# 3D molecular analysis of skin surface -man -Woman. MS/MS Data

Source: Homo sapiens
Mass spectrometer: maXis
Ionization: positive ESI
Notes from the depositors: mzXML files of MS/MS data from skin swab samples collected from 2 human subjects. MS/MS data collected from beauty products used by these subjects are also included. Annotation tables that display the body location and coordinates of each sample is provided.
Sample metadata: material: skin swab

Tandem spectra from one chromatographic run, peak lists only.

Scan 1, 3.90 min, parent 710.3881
117.0860, 10
154.8126, 10
166.0829, 10
286.8720, 10
305.1549, 14
351.2086, 10
365.1353, 24
417.2050, 15
438.2397, 11
677.3569, 21
677.8370, 10
677.8660, 15
678.3783, 13
688.3486, 11
688.8368, 13
706.3508, 14
706.8696, 12
707.3612, 38
707.8697, 19
708.2317, 14
708.4092, 24
710.3958, 100

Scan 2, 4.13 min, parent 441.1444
109.0679, 69
170.0748, 60
197.1225, 76
235.1396, 47
243.1512, 57
303.1949, 40
305.8276, 50
327.1837, 44
340.0709, 61
368.1180, 44
375.0393, 53
379.2796, 100
399.2543, 40
403.2013, 62
416.2177, 71
421.2172, 40
424.2514, 49
427.2618, 47
434.6703, 49
436.8432, 50
438.2088, 43
439.2749, 61

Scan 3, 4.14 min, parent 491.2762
111.0809, 76
115.0340, 82
179.9719, 75
192.0308, 96
207.0445, 73
229.1504, 65
275.0722, 71
288.9253, 64
305.1632, 80
313.2126, 67
351.0519, 62
356.9463, 80
369.1612, 84
381.1891, 100
421.2354, 65
437.2343, 62
449.2267, 78
450.2482, 84
470.4333, 80
475.3024, 62
480.6852, 62
489.7034, 62

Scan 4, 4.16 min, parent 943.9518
357.0704, 42
388.1219, 100
439.1635, 42
460.2833, 40
466.2466, 44
601.9608, 51
607.2079, 36
616.9718, 52
625.3900, 53
651.6879, 45
679.8448, 36
689.1817, 48
755.9285, 48
806.1785, 38
818.0623, 42
825.1709, 78
892.0115, 40
893.6411, 39
899.7979, 55
940.0733, 60
941.5334, 52
942.0114, 91

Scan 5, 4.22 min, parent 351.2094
163.0115, 13
183.0985, 23
192.1079, 9
209.0281, 14
211.1312, 12
222.0979, 11
233.1082, 7
239.0932, 8
239.1701, 8
277.2220, 9
307.1865, 12
308.1116, 7
315.0362, 10
331.1811, 11
333.1000, 10
333.1763, 8
335.1264, 14
337.1663, 9
349.1562, 9
349.2012, 26
349.2343, 8
351.2146, 100

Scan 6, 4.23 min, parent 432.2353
171.1015, 48
222.0919, 33
233.0869, 35
235.0968, 34
242.1156, 45
251.2654, 21
277.2120, 25
288.9962, 31
293.2139, 24
293.8311, 36
302.8102, 10
316.0367, 25
320.8030, 25
321.2345, 26
339.1208, 30
339.4214, 23
347.8409, 10
367.1103, 28
403.2730, 39
413.1534, 38
414.2240, 65
430.2197, 100

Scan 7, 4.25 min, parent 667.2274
179.0678, 37
184.0750, 41
195.0628, 33
206.8699, 31
275.0821, 33
339.1246, 30
365.2252, 33
366.1425, 39
369.1345, 42
385.1084, 36
396.7329, 38
462.0571, 38
490.1352, 37
507.1706, 33
514.2504, 30
569.0887, 43
618.8271, 51
638.7957, 42
642.4681, 39
651.5100, 40
665.6791, 56
667.2322, 100

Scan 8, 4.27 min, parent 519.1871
151.0786, 75
194.7682, 79
294.0974, 51
295.0983, 51
307.1412, 50
326.0110, 47
333.0928, 76
337.0933, 40
353.7495, 100
355.2673, 36
398.2964, 81
405.1859, 36
430.1918, 46
437.1718, 36
451.9517, 43
456.1717, 50
463.1743, 53
475.1852, 50
483.1232, 51
488.0970, 58
498.2542, 39
507.5067, 51

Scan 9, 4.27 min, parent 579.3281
179.0704, 70
209.0857, 53
222.0119, 68
226.0845, 63
237.1031, 65
302.0730, 65
308.8633, 98
322.1771, 70
337.1116, 58
351.2048, 65
353.1845, 54
357.1004, 58
360.9055, 81
392.1553, 93
444.0864, 77
457.0691, 65
470.9816, 60
482.6902, 100
514.2909, 70
547.1914, 68
568.1915, 81
571.0179, 81

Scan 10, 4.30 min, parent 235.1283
108.9432, 36
133.0670, 22
135.0511, 27
137.0616, 35
139.0823, 34
233.0809, 54
233.1021, 33
235.1253, 100

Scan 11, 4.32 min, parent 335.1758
111.0809, 76
137.0616, 100
158.1088, 62
181.0441, 58
189.0279, 74
193.0996, 78
244.9048, 50
247.0681, 50
283.3499, 100
289.0910, 72
316.3589, 80
321.3202, 60
333.1909, 64

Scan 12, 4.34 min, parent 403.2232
141.0516, 79
156.0733, 51
169.0821, 52
170.0229, 54
170.1007, 66
174.0221, 42
180.0466, 41
199.1004, 51
205.0275, 50
217.1059, 59
231.0858, 57
287.1148, 59
323.0244, 39
324.2311, 41
337.6967, 42
357.0296, 41
357.2021, 55
373.0722, 51
385.2061, 41
387.2010, 40
401.1895, 100
401.3330, 50
